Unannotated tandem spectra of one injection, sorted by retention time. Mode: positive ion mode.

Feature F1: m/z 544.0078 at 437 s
```text
89.0612: 12
133.0844: 7
161.0606: 3
164.1048: 3
177.1207: 8
198.2306: 3
232.1355: 3
254.1515: 3
258.1661: 3
276.1545: 3
302.1718: 4
339.2176: 3
377.2132: 4
419.2270: 4
441.3109: 3
462.2675: 3
538.3091: 4
540.8520: 4
541.4250: 6
541.9969: 8
542.3228: 3
544.0048: 100
```

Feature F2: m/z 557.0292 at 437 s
```text
89.0606: 100
111.1181: 14
133.0879: 42
142.1604: 14
166.0948: 35
177.1086: 28
188.1020: 59
219.1104: 15
232.1300: 31
232.9624: 13
265.1424: 17
265.1628: 13
280.1619: 15
333.1845: 17
344.2625: 14
353.3073: 14
410.7856: 13
451.3043: 15
523.2617: 15
525.3006: 16
529.6597: 16
544.3471: 18
554.9289: 19
555.0154: 20
```

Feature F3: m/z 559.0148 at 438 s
```text
88.0477: 3
89.0591: 5
118.0937: 3
133.0839: 6
155.0245: 4
166.0904: 6
168.1030: 4
177.1147: 5
221.1169: 4
253.1932: 3
254.1367: 4
257.8120: 4
276.1571: 3
277.0978: 3
283.1756: 3
300.2117: 4
325.2152: 3
333.1360: 3
339.8999: 3
344.2565: 3
514.9897: 3
515.2797: 3
542.3484: 3
554.6702: 3
556.6700: 5
557.0049: 6
557.0428: 3
557.3751: 5
559.0154: 100
```

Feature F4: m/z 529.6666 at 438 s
```text
89.0590: 5
124.0761: 3
131.0701: 3
133.0835: 8
142.1706: 3
144.0717: 2
166.0895: 5
168.1252: 3
177.1126: 4
188.1034: 3
210.1103: 3
221.1174: 3
221.1381: 8
254.1464: 3
276.1591: 4
324.1687: 3
349.1820: 3
399.2823: 3
421.2728: 3
442.3211: 4
467.1994: 3
479.7463: 3
503.2363: 4
527.3383: 6
527.6601: 4
527.9951: 6
529.6630: 100
```

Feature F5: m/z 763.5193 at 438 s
```text
133.0875: 4
155.1080: 2
177.1096: 2
199.1255: 3
200.1312: 2
283.2617: 2
397.2478: 2
687.9970: 1
723.5662: 2
760.4874: 46
760.9879: 30
761.4895: 19
761.9911: 8
763.5192: 100
```

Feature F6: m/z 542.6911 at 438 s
```text
89.0581: 64
102.0679: 27
117.0888: 23
133.0839: 38
144.0779: 22
146.0923: 30
166.0918: 37
177.1148: 34
188.1044: 100
193.1098: 30
199.1232: 36
210.1179: 35
235.7863: 30
243.1356: 32
279.8189: 25
322.2458: 28
367.7741: 28
377.2231: 32
536.6680: 45
540.3564: 84
540.8594: 37
```

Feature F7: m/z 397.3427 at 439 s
```text
113.0703: 3
114.0552: 40
131.0813: 100
132.0846: 12
397.3444: 95
```

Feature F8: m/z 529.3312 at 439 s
```text
89.0605: 4
114.0521: 3
133.0872: 13
144.0789: 3
145.1023: 3
177.1127: 4
188.1042: 7
221.1209: 3
221.1364: 4
232.1205: 3
276.1544: 6
280.1540: 3
300.2359: 3
320.1838: 3
322.7391: 3
325.2179: 3
333.1874: 5
339.8943: 3
343.9599: 3
344.2526: 7
375.2059: 4
447.9099: 3
480.1123: 4
493.6554: 4
519.9656: 3
522.0012: 7
522.3367: 3
524.7620: 3
527.2953: 4
527.3215: 6
527.6743: 11
529.3303: 100
```

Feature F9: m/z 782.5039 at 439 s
```text
87.0466: 1
89.0588: 3
133.0857: 4
173.0869: 1
199.1226: 3
221.1358: 3
243.1508: 1
265.1711: 1
278.2134: 1
281.2520: 1
283.2611: 7
287.1768: 2
309.1945: 2
321.1808: 2
344.2549: 1
349.2246: 3
368.2282: 1
385.1988: 1
419.3271: 7
487.2490: 2
488.3012: 1
506.3154: 3
558.2254: 1
637.3886: 2
683.3812: 1
720.4908: 2
738.9717: 2
771.4926: 1
772.0120: 5
773.0164: 1
779.5027: 6
779.5462: 6
780.0251: 13
780.4732: 3
780.5288: 14
782.5004: 100
```

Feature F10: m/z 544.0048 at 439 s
```text
75.0376: 3
85.0987: 3
89.0581: 7
111.0748: 3
124.0822: 3
133.0871: 10
155.1027: 3
161.0496: 4
166.0886: 7
177.1085: 5
199.1244: 3
210.1209: 4
213.7880: 3
221.1119: 3
235.1774: 3
243.1603: 3
250.8013: 3
300.2254: 4
310.8916: 4
419.3284: 3
462.2597: 5
481.1574: 3
510.3713: 4
525.2974: 5
528.9966: 4
540.8555: 8
541.3591: 4
542.3425: 7
544.0039: 100
```

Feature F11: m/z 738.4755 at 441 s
```text
83.0872: 2
87.0459: 1
89.0594: 3
131.0699: 1
133.0833: 4
144.0770: 1
155.0970: 2
177.1150: 2
199.1319: 1
221.1386: 3
221.2019: 1
243.1519: 1
309.1917: 1
333.1794: 1
369.3115: 1
370.3146: 1
413.2903: 1
420.3205: 1
533.3561: 1
584.3406: 1
675.4695: 1
727.4775: 3
727.9828: 1
728.5222: 1
735.4660: 2
735.5159: 4
735.9992: 20
736.0619: 1
736.1497: 1
736.4948: 15
738.4748: 100
```

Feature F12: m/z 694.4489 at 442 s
```text
87.0459: 1
89.0595: 2
133.0847: 3
166.0899: 1
177.1119: 5
188.1023: 1
199.1257: 1
221.1371: 2
243.1558: 1
254.1240: 1
265.1638: 1
283.2587: 3
287.1744: 2
313.3069: 1
333.1874: 1
353.2149: 1
357.3299: 1
391.2927: 1
419.3215: 1
420.3389: 1
595.4750: 1
657.3997: 1
683.4519: 3
684.4561: 1
691.4285: 1
691.4896: 3
691.8279: 1
691.9693: 11
692.3896: 1
692.4747: 14
694.4482: 100
```

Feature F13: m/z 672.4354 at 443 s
```text
89.0597: 4
97.1044: 1
133.0846: 4
146.0926: 1
161.1198: 1
177.1110: 3
199.1246: 2
221.1330: 1
243.1515: 1
254.1359: 1
267.1786: 1
276.1630: 2
283.2663: 6
298.1677: 1
300.2310: 1
322.2430: 1
331.2475: 1
344.2491: 1
415.2564: 1
419.2194: 1
560.3212: 1
653.4921: 1
661.4336: 1
661.9465: 2
662.4466: 2
669.4236: 1
669.9573: 11
670.4573: 6
670.5223: 3
672.4337: 100
```

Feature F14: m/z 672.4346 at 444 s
```text
80.0542: 1
85.1025: 1
87.0444: 1
89.0606: 1
133.0880: 2
144.0757: 1
155.0973: 2
177.1117: 3
221.1337: 4
243.1552: 1
276.1512: 1
283.1744: 1
283.2620: 5
289.1641: 1
322.2385: 1
357.3402: 1
419.3249: 1
463.2583: 1
549.3143: 1
630.0259: 1
639.9288: 1
654.4879: 1
661.4446: 2
661.9531: 2
662.4398: 1
669.4295: 2
669.9584: 8
670.4567: 5
672.4339: 100
```

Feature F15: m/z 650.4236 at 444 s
```text
87.0450: 1
89.0584: 4
99.1194: 1
124.0733: 1
133.0855: 5
155.1007: 2
161.1592: 1
177.1140: 2
188.1245: 1
199.1245: 3
205.1458: 1
221.1395: 4
232.1273: 1
243.1474: 1
254.1429: 1
269.2855: 1
283.2638: 3
299.1753: 1
300.7246: 1
313.3123: 1
322.2408: 1
327.2003: 1
331.1743: 1
353.2202: 1
377.2087: 1
419.3395: 1
421.2519: 1
529.2339: 1
639.4330: 2
639.9323: 1
640.4426: 1
647.4047: 1
647.4693: 2
647.9417: 7
648.4492: 6
650.4216: 100
```

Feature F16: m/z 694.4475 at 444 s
```text
89.0602: 1
131.0657: 1
133.0841: 3
177.1120: 3
184.0727: 1
188.1044: 2
190.1196: 1
199.1287: 2
210.1167: 2
212.1377: 1
221.1352: 1
243.1420: 1
265.1671: 3
283.2589: 1
313.3106: 1
333.1833: 1
342.1899: 2
345.2952: 1
419.3246: 2
480.2471: 1
508.3623: 1
573.3821: 1
661.4345: 1
661.9600: 1
683.4576: 2
683.9595: 3
684.4744: 2
690.9678: 1
691.4460: 2
691.4898: 3
691.9688: 8
692.4686: 5
694.4490: 100
```

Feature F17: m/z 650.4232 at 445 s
```text
89.0613: 2
133.0845: 5
144.0775: 1
155.1786: 1
161.1232: 1
166.0912: 1
177.1107: 3
188.1046: 1
221.1397: 1
254.1411: 1
267.2211: 1
279.7052: 1
283.2600: 1
285.2764: 1
289.7276: 1
309.1883: 1
353.2122: 1
357.3344: 1
419.2189: 1
527.3105: 1
639.4232: 2
639.9378: 2
647.4098: 1
647.4690: 3
647.9427: 8
648.4419: 6
650.4224: 100
```

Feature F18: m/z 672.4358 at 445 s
```text
89.0597: 5
133.0885: 2
155.0962: 1
164.1038: 1
177.1117: 2
197.1085: 1
221.1430: 2
243.1459: 2
267.1477: 1
283.2623: 3
311.2485: 2
313.3073: 2
361.8015: 2
395.7239: 1
397.2526: 2
464.4913: 1
569.3083: 1
616.4352: 2
625.5727: 1
636.4501: 1
651.4748: 1
657.3680: 1
661.4374: 2
661.9449: 1
669.9587: 9
670.4540: 5
670.5117: 2
672.4343: 100
```

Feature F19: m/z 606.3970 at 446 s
```text
85.1010: 1
89.0604: 5
131.0683: 2
133.0867: 6
155.0974: 2
161.1140: 1
177.1127: 6
197.0718: 1
221.1329: 2
243.1576: 1
245.1376: 1
265.1646: 1
276.1553: 2
283.2610: 2
298.1697: 1
313.3118: 1
344.7542: 1
364.2130: 1
388.2887: 1
391.2018: 1
419.2375: 1
421.2292: 1
441.3025: 1
459.2838: 1
532.9602: 1
533.6131: 1
569.7469: 1
595.4030: 3
595.8895: 1
596.4045: 1
603.3918: 3
603.4465: 4
603.8057: 1
603.9208: 4
604.4255: 6
606.3949: 100
```

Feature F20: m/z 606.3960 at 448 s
```text
89.0578: 4
102.0660: 1
133.0852: 3
155.0999: 3
169.1138: 1
176.0697: 1
177.1137: 3
188.0926: 1
191.1358: 1
199.1216: 2
221.1355: 2
232.1155: 1
243.1528: 1
265.1625: 1
309.2834: 1
310.2466: 1
322.2413: 1
353.2141: 1
366.2642: 1
371.2452: 1
436.4016: 1
483.7807: 2
539.5294: 1
562.3481: 1
573.3802: 1
595.4205: 1
595.9171: 1
596.3997: 1
603.3952: 1
603.8653: 1
603.9265: 4
604.4105: 5
606.3956: 100
```

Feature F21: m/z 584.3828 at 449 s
```text
83.0842: 1
89.0584: 5
133.0834: 5
144.0642: 1
177.1130: 4
188.1011: 2
229.0310: 1
232.1307: 1
243.1521: 2
265.1643: 1
344.2620: 1
367.2753: 1
390.2401: 1
518.3466: 1
551.3021: 1
558.1703: 1
562.9200: 1
570.4539: 1
573.3958: 2
574.8923: 1
581.3802: 1
581.9040: 3
582.4016: 7
584.3821: 100
```

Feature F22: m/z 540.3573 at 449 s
```text
80.0542: 1
89.0603: 7
127.1487: 1
133.0853: 3
134.0908: 1
155.0936: 2
155.1822: 1
166.0927: 1
177.1117: 5
186.1137: 1
188.1045: 1
199.1287: 1
210.1151: 1
221.1307: 1
232.1326: 1
276.1517: 2
283.2430: 2
321.1332: 1
357.0749: 1
417.1856: 1
417.2428: 2
417.7404: 2
428.7654: 1
442.3652: 1
480.3934: 1
499.3281: 1
507.3438: 2
524.6717: 1
527.3912: 1
529.8666: 1
538.3682: 2
538.4577: 1
540.3553: 100
```

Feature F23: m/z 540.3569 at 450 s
```text
85.1047: 1
87.0449: 1
89.0611: 3
90.0627: 1
102.0661: 1
124.0828: 1
133.0846: 3
144.0788: 1
155.0981: 1
166.0899: 1
175.0952: 1
177.1102: 2
188.1029: 2
199.1283: 1
221.1378: 2
254.1486: 1
265.1634: 1
283.2616: 2
300.2334: 1
307.6788: 1
313.3080: 1
322.2448: 1
377.2122: 1
417.2405: 1
525.2934: 1
529.3693: 2
529.8608: 2
530.3621: 1
537.3397: 1
537.8772: 2
538.3903: 1
538.4653: 1
540.3552: 100
```

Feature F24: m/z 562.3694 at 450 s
```text
80.0543: 1
85.1040: 1
89.0598: 2
111.0741: 1
117.0929: 1
124.0774: 1
133.0851: 6
177.1115: 3
188.1125: 1
210.1157: 1
221.1372: 1
227.1555: 1
245.1578: 1
254.1414: 2
265.1586: 2
300.2353: 1
309.2844: 2
322.2049: 1
322.2410: 1
377.2144: 1
417.7232: 1
439.7538: 2
451.0268: 1
487.4034: 1
536.8402: 1
551.3779: 2
551.8808: 2
552.3893: 1
552.9051: 1
559.1287: 1
559.3637: 1
559.4188: 1
559.8881: 2
560.1186: 2
560.3920: 1
562.3696: 100
```

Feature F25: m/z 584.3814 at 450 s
```text
89.0599: 3
111.0730: 2
111.1216: 2
133.0893: 2
144.0836: 1
158.0223: 1
177.1062: 2
177.1310: 1
188.1028: 1
199.1277: 3
219.1296: 2
225.2582: 1
232.1455: 1
322.7432: 1
421.2337: 1
440.2687: 1
465.3512: 1
518.3518: 1
529.3702: 2
551.3614: 1
559.3732: 1
569.9995: 1
570.8561: 1
574.3974: 3
579.3800: 2
581.3743: 2
581.9122: 3
582.3979: 5
582.4477: 2
584.3824: 100
```

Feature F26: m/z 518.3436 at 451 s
```text
85.0995: 1
89.0605: 6
102.0689: 1
133.0848: 2
144.0801: 1
155.0974: 1
169.1912: 1
177.1129: 3
183.2095: 1
186.1148: 1
188.0957: 1
217.1147: 1
223.1521: 1
232.1285: 1
243.1453: 1
254.1417: 1
265.1614: 1
283.2660: 1
298.1643: 1
327.2010: 1
377.2175: 1
395.2320: 2
410.3101: 1
481.2895: 1
507.3487: 2
507.8493: 2
515.3779: 1
515.8628: 2
516.3557: 1
518.3434: 100
```

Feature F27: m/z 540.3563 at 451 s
```text
89.0614: 2
98.1061: 1
124.0763: 1
126.1377: 1
133.0870: 3
155.1011: 1
166.0909: 1
167.0940: 1
177.1104: 5
199.1247: 1
221.1355: 1
228.1747: 1
232.1402: 1
243.1460: 1
254.1394: 2
269.1207: 1
286.0172: 1
344.2583: 2
417.2140: 1
417.2429: 1
437.2311: 1
504.7909: 1
516.8512: 1
529.3622: 1
529.8838: 2
530.3777: 1
533.4474: 1
537.3597: 1
537.8803: 2
538.3689: 3
538.4584: 2
540.3572: 100
```

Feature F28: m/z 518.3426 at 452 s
```text
89.0587: 2
102.0702: 1
133.0838: 4
135.1113: 1
155.0990: 1
166.0881: 1
168.1096: 1
177.1141: 3
188.0982: 1
199.1231: 1
210.1176: 1
232.1327: 1
276.1454: 1
283.2621: 1
284.9436: 1
309.2805: 2
313.3217: 1
321.7000: 1
353.2076: 1
357.3334: 1
395.2261: 1
406.2380: 1
443.2639: 1
457.3184: 1
485.0671: 1
507.3449: 1
507.8462: 1
515.3389: 1
515.3921: 1
515.8679: 2
516.3680: 2
516.6276: 1
518.3420: 100
```

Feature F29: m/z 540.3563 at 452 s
```text
80.0537: 1
87.0407: 1
89.0602: 3
99.1177: 1
111.1106: 1
131.0711: 1
133.0833: 1
144.0739: 1
155.1019: 1
155.1789: 1
170.1050: 1
177.1123: 3
188.1030: 2
210.1126: 1
215.0094: 1
221.1387: 3
227.1792: 1
232.1511: 1
254.1431: 1
265.1654: 1
276.1563: 1
299.2310: 1
314.3158: 1
353.2097: 1
357.3477: 1
417.2466: 1
417.7425: 1
482.3678: 1
516.8521: 1
537.3746: 1
540.3564: 100
```

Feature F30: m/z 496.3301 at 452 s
```text
80.0531: 1
85.1020: 2
89.0611: 3
102.0707: 1
111.0737: 1
113.1281: 1
124.0811: 2
133.0850: 3
144.0755: 1
166.0922: 3
168.1044: 1
177.1113: 3
204.0822: 1
221.1343: 1
239.1468: 1
254.1409: 1
274.1670: 1
276.1545: 1
351.1930: 1
373.2113: 4
373.7212: 1
384.2285: 1
479.2442: 1
485.3314: 2
485.8433: 4
493.3286: 1
496.3293: 100
```

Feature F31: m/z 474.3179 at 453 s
```text
85.0973: 4
89.0613: 10
90.0661: 2
102.0683: 4
111.0737: 4
117.0912: 2
117.9617: 2
131.0667: 3
133.0838: 19
134.0896: 2
155.0961: 6
166.0854: 3
177.1123: 21
188.1267: 3
197.1370: 3
207.0557: 2
219.1056: 3
232.1309: 4
237.0998: 3
291.9227: 4
307.1102: 3
309.1839: 3
310.2815: 3
313.3069: 4
345.2075: 4
349.2221: 2
351.7022: 4
351.8972: 2
427.3727: 3
428.3481: 5
441.3084: 2
463.3261: 2
465.2618: 2
471.3355: 7
471.3689: 4
474.3157: 100
```

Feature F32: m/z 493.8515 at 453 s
```text
89.0605: 100
133.0857: 51
135.0990: 39
139.0871: 18
144.0713: 25
164.1037: 29
166.0885: 40
232.1351: 25
243.1467: 23
259.1318: 26
276.1473: 45
283.2552: 20
289.2316: 20
300.2230: 26
371.2149: 17
373.2132: 30
394.3423: 30
419.2314: 20
435.3430: 27
463.8271: 28
473.3450: 24
477.4460: 20
478.9990: 25
485.3416: 34
490.3119: 21
492.3377: 18
```

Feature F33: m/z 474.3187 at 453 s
```text
87.0463: 1
89.0623: 3
111.0729: 1
133.0855: 5
144.0775: 2
145.0627: 1
146.0887: 1
155.1048: 1
164.0974: 1
166.0491: 1
166.0915: 1
177.1145: 2
188.1011: 1
190.1210: 1
199.1260: 1
203.0226: 1
221.1368: 1
243.1565: 2
254.1440: 2
277.1718: 1
294.9533: 1
306.1910: 1
328.2326: 1
340.7174: 1
344.2509: 1
352.2304: 2
362.7265: 1
401.7518: 1
428.3715: 1
430.3847: 1
448.9779: 1
453.0055: 1
463.8280: 2
471.3209: 1
472.3305: 1
474.3173: 100
```

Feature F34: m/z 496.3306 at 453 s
```text
85.1019: 2
90.0612: 1
95.0822: 1
97.0998: 1
111.0813: 1
123.0419: 1
133.0869: 2
144.0780: 4
155.1018: 1
166.0885: 5
177.1154: 4
188.1035: 4
190.1166: 2
199.1228: 2
211.1226: 1
261.1147: 2
283.2659: 1
317.2431: 2
344.2613: 2
373.2110: 3
373.7270: 1
382.2987: 1
441.7976: 2
443.3218: 1
492.1751: 1
493.3314: 2
494.3521: 3
494.5675: 2
496.3312: 100
```

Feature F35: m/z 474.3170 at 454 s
```text
80.0512: 2
87.0490: 2
89.0614: 6
90.0640: 2
99.1145: 1
109.0638: 2
114.0936: 2
133.0855: 5
134.0869: 1
144.0779: 2
177.1137: 1
195.1208: 2
221.1413: 2
262.1014: 1
270.2813: 1
309.1110: 1
333.2062: 1
350.8108: 2
413.3806: 1
417.0159: 1
457.1914: 2
459.3623: 2
471.1744: 1
471.3231: 4
472.1565: 1
474.3169: 100
```

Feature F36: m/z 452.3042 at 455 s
```text
80.9470: 7
85.0995: 4
118.0890: 4
133.0847: 6
177.1124: 7
180.1347: 4
188.1048: 4
203.1788: 4
209.0044: 4
210.1126: 3
214.1803: 3
273.1119: 3
282.2818: 8
283.2780: 6
285.1269: 6
293.1088: 3
293.1953: 4
340.2057: 3
381.3717: 4
385.2294: 4
390.9932: 4
394.2115: 4
408.1605: 4
411.2310: 4
417.3259: 4
425.3317: 4
446.1317: 4
449.9996: 3
450.3939: 4
452.3025: 100
```

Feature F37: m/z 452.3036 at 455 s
```text
89.0603: 11
107.0510: 4
110.1033: 3
121.1034: 3
123.0302: 5
133.0878: 13
151.0850: 5
177.1059: 3
177.1581: 3
191.1566: 3
232.1277: 6
239.1942: 3
243.1925: 3
300.3069: 4
310.2939: 4
328.1581: 3
377.2263: 4
403.3192: 3
427.8446: 3
442.2639: 4
449.3175: 3
450.2636: 3
452.3020: 100
```

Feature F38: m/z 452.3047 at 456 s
```text
112.1212: 8
127.1479: 7
133.0850: 4
168.1013: 7
177.1185: 6
203.1021: 10
203.1526: 9
283.2543: 4
359.2611: 6
365.0106: 5
369.2498: 4
390.3167: 5
435.3265: 10
437.3370: 4
441.3190: 6
449.2052: 4
449.8028: 6
450.3218: 6
452.3026: 100
```

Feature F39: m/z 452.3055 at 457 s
```text
80.0514: 6
89.0718: 5
120.0851: 6
133.0899: 14
171.1267: 5
176.9998: 8
191.0994: 7
201.1725: 5
205.1221: 7
231.1713: 7
243.1435: 8
246.1711: 4
263.0776: 7
340.2188: 7
409.0117: 7
436.3280: 5
450.3340: 8
452.3031: 100
```

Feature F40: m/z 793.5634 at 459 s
```text
177.1179: 1
184.0699: 1
188.1023: 1
194.9822: 1
211.1069: 1
268.0782: 1
287.0298: 2
339.2881: 2
390.3134: 1
401.2365: 1
464.3249: 1
481.3404: 2
504.4067: 2
540.0370: 1
549.3701: 1
597.3569: 1
604.5449: 1
615.4658: 1
681.4612: 1
689.0372: 1
706.5243: 1
728.2184: 1
734.0947: 1
737.4706: 1
756.7886: 1
757.3654: 1
772.6233: 1
777.3463: 1
779.5519: 1
789.6101: 3
790.5461: 1
790.6435: 1
790.6799: 1
791.0657: 1
791.5071: 1
793.5683: 100
```
